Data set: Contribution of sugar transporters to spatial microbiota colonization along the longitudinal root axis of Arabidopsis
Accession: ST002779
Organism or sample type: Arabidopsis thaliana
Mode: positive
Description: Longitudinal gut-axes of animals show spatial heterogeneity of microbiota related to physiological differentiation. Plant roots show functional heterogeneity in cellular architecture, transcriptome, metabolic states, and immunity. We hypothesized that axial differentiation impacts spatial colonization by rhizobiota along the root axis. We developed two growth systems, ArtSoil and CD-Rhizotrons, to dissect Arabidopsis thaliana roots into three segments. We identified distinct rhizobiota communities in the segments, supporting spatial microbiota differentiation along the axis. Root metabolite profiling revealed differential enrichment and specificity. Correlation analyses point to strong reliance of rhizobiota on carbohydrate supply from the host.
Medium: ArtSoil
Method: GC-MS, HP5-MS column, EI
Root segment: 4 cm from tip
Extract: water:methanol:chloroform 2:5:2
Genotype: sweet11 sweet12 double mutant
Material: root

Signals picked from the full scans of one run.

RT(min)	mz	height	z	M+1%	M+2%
14.01	185.0	3.6e3	-	-	-
14.01	115.0	3.5e3	-	-	-
14.01	169.0	1.3e3	-	-	-
14.01	335.0	1.2e3	-	-	-
14.01	183.0	1.1e4	-	-	-
14.01	305.1	1.0e4	1	27	19
14.01	221.1	7.5e3	-	-	-
14.01	67.0	5.0e3	-	-	-
14.01	285.0	4.5e3	1	22	25
14.01	143.0	4.1e3	-	-	-
14.01	215.0	2.8e3	-	-	-
14.01	301.0	2.7e3	1	34	-
14.01	245.1	2.4e3	-	-	-
14.01	141.0	1.6e3	-	-	-
14.01	331.0	1.6e3	1	33	-
14.01	257.0	1.2e4	1	21	-
14.01	303.1	3.5e3	1	26	-
14.01	229.1	3.4e3	-	-	-
14.01	319.1	2.8e3	-	-	-
14.01	201.0	1.6e3	-	-	-
14.01	163.0	1.5e3	-	-	-
14.01	320.1	1.4e3	-	-	-
14.01	151.0	1.4e3	-	-	-
14.01	291.0	1.3e3	-	-	-
14.01	111.0	1.3e3	-	-	-
14.02	190.0	2.3e3	-	-	-
14.02	222.0	2.2e3	-	-	-
14.02	232.0	1.6e3	-	-	-
14.02	244.0	1.4e3	-	-	-
14.08	201.0	1.9e3	-	-	-
14.08	160.1	2.1e3	-	-	-
14.08	258.2	8.0e3	1	26	8
14.08	132.0	7.2e3	-	-	-
14.08	145.1	4.4e3	-	-	-
14.09	129.0	5.9e3	-	-	-
14.09	300.2	1.5e3	-	-	-
14.10	217.1	7.7e3	-	-	-
14.10	204.0	2.7e3	-	-	-
14.10	118.1	7.1e3	-	-	-
14.10	119.0	2.5e3	-	-	-
14.11	224.1	6.8e3	1	21	15
14.11	218.1	3.0e3	-	-	-
14.11	191.0	3.0e3	-	-	-
14.11	194.0	2.2e3	-	-	-
14.11	209.1	6.4e3	-	-	-
14.11	189.0	1.7e3	-	-	-
14.11	179.0	1.7e3	-	-	-
14.11	219.0	2.3e3	-	-	-
14.11	231.0	1.7e3	-	-	-
14.11	210.0	1.7e3	-	-	-
14.11	193.0	1.6e3	-	-	-
14.12	292.1	4.6e3	1	33	15
14.12	333.1	4.4e3	-	-	-
14.12	305.1	1.7e3	1	32	-
14.13	334.1	1.5e3	-	-	-
14.20	176.0	1.3e3	-	-	-
14.20	174.1	6.6e3	-	-	-
14.20	200.0	1.6e3	-	-	-
14.26	146.1	4.6e3	-	-	-
14.28	200.0	1.7e3	-	-	-
14.28	189.0	3.4e3	-	-	-
14.28	191.0	3.2e3	-	-	-
14.28	163.0	1.6e3	-	-	-
14.28	215.0	1.5e3	-	-	-
14.28	232.0	1.3e3	-	-	-
14.28	319.1	1.2e3	-	-	-
14.28	217.1	7.2e3	-	-	-
14.28	143.0	3.5e3	-	-	-
14.28	204.0	3.4e3	-	-	-
14.28	172.1	2.4e3	-	-	-
14.28	176.0	2.1e3	-	-	-
14.28	258.0	1.8e3	-	-	-
14.28	288.1	1.3e3	-	-	-
14.29	133.0	1.1e4	-	-	-
14.29	129.0	1.0e4	-	-	-
14.29	117.0	6.6e3	-	-	-
14.29	246.1	5.7e3	-	-	-
14.29	89.0	5.2e3	-	-	-
14.29	231.0	4.3e3	-	-	-
14.29	101.0	3.9e3	-	-	-
14.29	218.0	2.6e3	-	-	-
14.29	156.0	1.7e3	-	-	-
14.29	244.0	1.5e3	-	-	-
14.29	264.0	1.4e3	-	-	-
14.29	214.0	1.3e3	-	-	-
14.29	247.1	3.1e3	-	-	-
14.29	205.0	2.9e3	-	-	-
14.29	116.0	2.6e3	-	-	-
14.29	230.0	1.3e3	-	-	-
14.29	190.0	1.3e3	-	-	-
14.29	257.0	1.7e3	-	-	-
14.33	210.9	2.0e3	-	-	-
14.33	146.1	3.5e3	-	-	-
14.35	335.1	2.9e3	-	-	-
14.36	192.0	1.6e3	-	-	-
14.36	264.1	1.1e4	1	25	10
14.36	279.1	3.4e3	1	27	-
14.39	221.1	8.4e3	1	22	-
14.39	281.0	3.6e3	1	26	19
14.39	295.0	2.5e3	-	-	-
